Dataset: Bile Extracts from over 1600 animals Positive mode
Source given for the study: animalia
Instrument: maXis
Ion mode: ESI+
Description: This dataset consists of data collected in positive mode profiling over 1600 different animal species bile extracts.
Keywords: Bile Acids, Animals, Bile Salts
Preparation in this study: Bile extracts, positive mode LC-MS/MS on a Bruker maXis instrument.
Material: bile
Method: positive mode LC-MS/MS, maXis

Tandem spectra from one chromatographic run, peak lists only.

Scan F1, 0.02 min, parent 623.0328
pk 125.995 35, pk 287.949 36, pk 289.943 68, pk 290.926 38, pk 291.933 41, pk 309.955 41, pk 329.954 36, pk 331.952 121, pk 333.950 45, pk 351.959 80, pk 353.958 56, pk 373.965 52, pk 393.971 247, pk 413.978 151, pk 415.972 133, pk 416.960 33, pk 455.988 174, pk 457.984 66, pk 475.994 263, pk 477.990 413, pk 478.986 49, pk 540.006 949, pk 541.004 122, pk 558.017 350, pk 559.019 41, pk 623.033 1000

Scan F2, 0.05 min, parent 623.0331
pk 269.939 54, pk 287.945 50, pk 289.943 61, pk 290.927 36, pk 291.939 44, pk 311.949 33, pk 329.956 33, pk 331.955 126, pk 333.949 46, pk 351.959 88, pk 352.945 33, pk 353.956 46, pk 373.965 62, pk 391.975 40, pk 393.970 225, pk 395.966 35, pk 413.978 124, pk 415.969 112, pk 455.989 192, pk 457.982 56, pk 475.994 243, pk 477.990 397, pk 478.980 56, pk 540.005 1000, pk 541.003 124, pk 558.016 287, pk 559.016 39, pk 623.032 929

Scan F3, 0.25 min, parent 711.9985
pk 106.932 23, pk 106.955 81, pk 158.966 198, pk 174.937 121, pk 200.944 25, pk 226.952 1000, pk 228.946 23, pk 238.967 26, pk 242.926 451, pk 244.906 26, pk 244.930 43, pk 246.945 28, pk 294.909 25, pk 294.938 40, pk 305.962 28, pk 340.920 23, pk 362.918 191, pk 378.900 52, pk 379.907 26, pk 430.902 226, pk 431.916 35, pk 446.882 40, pk 452.974 28, pk 498.897 37, pk 622.018 25, pk 643.931 24, pk 644.011 69, pk 702.885 22

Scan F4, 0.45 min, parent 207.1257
pk 98.053 94, pk 121.070 62, pk 122.076 158, pk 123.078 77, pk 149.078 176, pk 150.056 58, pk 159.035 57, pk 163.134 58, pk 182.977 62, pk 189.050 60, pk 207.124 1000

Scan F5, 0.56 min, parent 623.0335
pk 287.949 43, pk 289.943 58, pk 290.929 40, pk 291.939 37, pk 311.953 40, pk 329.956 36, pk 331.954 98, pk 333.946 38, pk 351.959 70, pk 353.951 61, pk 373.969 43, pk 391.975 45, pk 393.972 189, pk 395.964 50, pk 411.985 35, pk 413.977 115, pk 415.966 118, pk 455.988 226, pk 456.987 35, pk 457.980 46, pk 475.993 223, pk 477.988 388, pk 478.983 54, pk 540.007 1000, pk 541.004 118, pk 558.017 311, pk 559.017 49, pk 623.034 955

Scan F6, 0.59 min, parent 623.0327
pk 204.976 38, pk 287.948 60, pk 289.942 75, pk 290.924 41, pk 291.938 45, pk 329.961 41, pk 331.953 125, pk 333.945 49, pk 349.967 42, pk 351.958 124, pk 353.951 50, pk 373.965 50, pk 393.970 241, pk 395.967 86, pk 411.981 36, pk 413.977 172, pk 415.972 165, pk 455.987 203, pk 457.982 68, pk 475.992 199, pk 477.989 300, pk 478.985 70, pk 540.004 1000, pk 541.008 152, pk 542.008 40, pk 558.016 365, pk 559.026 43, pk 623.034 999

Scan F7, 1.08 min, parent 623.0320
pk 125.993 40, pk 204.976 42, pk 247.933 38, pk 269.938 40, pk 287.947 55, pk 289.940 78, pk 290.933 54, pk 291.943 48, pk 311.948 43, pk 329.955 43, pk 331.952 110, pk 351.961 101, pk 353.945 54, pk 373.964 66, pk 391.978 43, pk 393.971 260, pk 395.964 50, pk 413.973 193, pk 415.972 124, pk 455.986 205, pk 457.977 60, pk 475.993 240, pk 477.989 357, pk 478.983 74, pk 540.005 1000, pk 541.010 122, pk 558.018 346, pk 623.030 885

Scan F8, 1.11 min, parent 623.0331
pk 125.993 52, pk 248.979 38, pk 269.936 49, pk 287.947 46, pk 289.942 74, pk 290.928 48, pk 291.937 55, pk 329.958 52, pk 331.955 127, pk 333.953 37, pk 351.960 98, pk 352.939 48, pk 353.950 37, pk 373.958 38, pk 391.975 46, pk 393.969 230, pk 395.968 44, pk 413.977 152, pk 415.972 163, pk 455.987 211, pk 457.983 77, pk 475.994 233, pk 477.988 451, pk 478.978 48, pk 540.006 1000, pk 541.009 132, pk 558.017 337, pk 623.032 932

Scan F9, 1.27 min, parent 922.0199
pk 335.261 80, pk 375.128 65, pk 550.000 55, pk 624.947 52, pk 922.019 1000

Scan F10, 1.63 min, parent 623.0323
pk 125.995 55, pk 269.931 42, pk 287.944 40, pk 289.941 76, pk 291.941 42, pk 311.944 48, pk 329.955 54, pk 331.953 150, pk 333.949 45, pk 351.958 93, pk 353.954 55, pk 373.963 39, pk 391.975 44, pk 393.968 207, pk 395.966 52, pk 413.975 152, pk 415.971 143, pk 416.955 41, pk 455.987 198, pk 457.978 70, pk 475.991 246, pk 477.989 368, pk 478.984 41, pk 540.006 1000, pk 541.005 102, pk 558.017 322, pk 559.019 48, pk 623.031 956

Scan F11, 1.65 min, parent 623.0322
pk 269.931 37, pk 287.952 39, pk 289.941 70, pk 290.926 48, pk 309.952 45, pk 311.944 42, pk 331.951 122, pk 351.955 90, pk 352.941 39, pk 353.951 48, pk 371.971 36, pk 373.962 48, pk 391.977 34, pk 393.971 231, pk 395.966 40, pk 413.977 175, pk 415.975 168, pk 455.988 210, pk 457.984 68, pk 475.994 254, pk 476.988 33, pk 477.988 405, pk 478.986 54, pk 540.005 1000, pk 541.009 140, pk 558.018 339, pk 559.025 47, pk 623.032 896

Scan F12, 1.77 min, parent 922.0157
pk 303.022 72, pk 303.079 49, pk 305.218 57, pk 491.049 57, pk 622.038 55, pk 922.020 1000
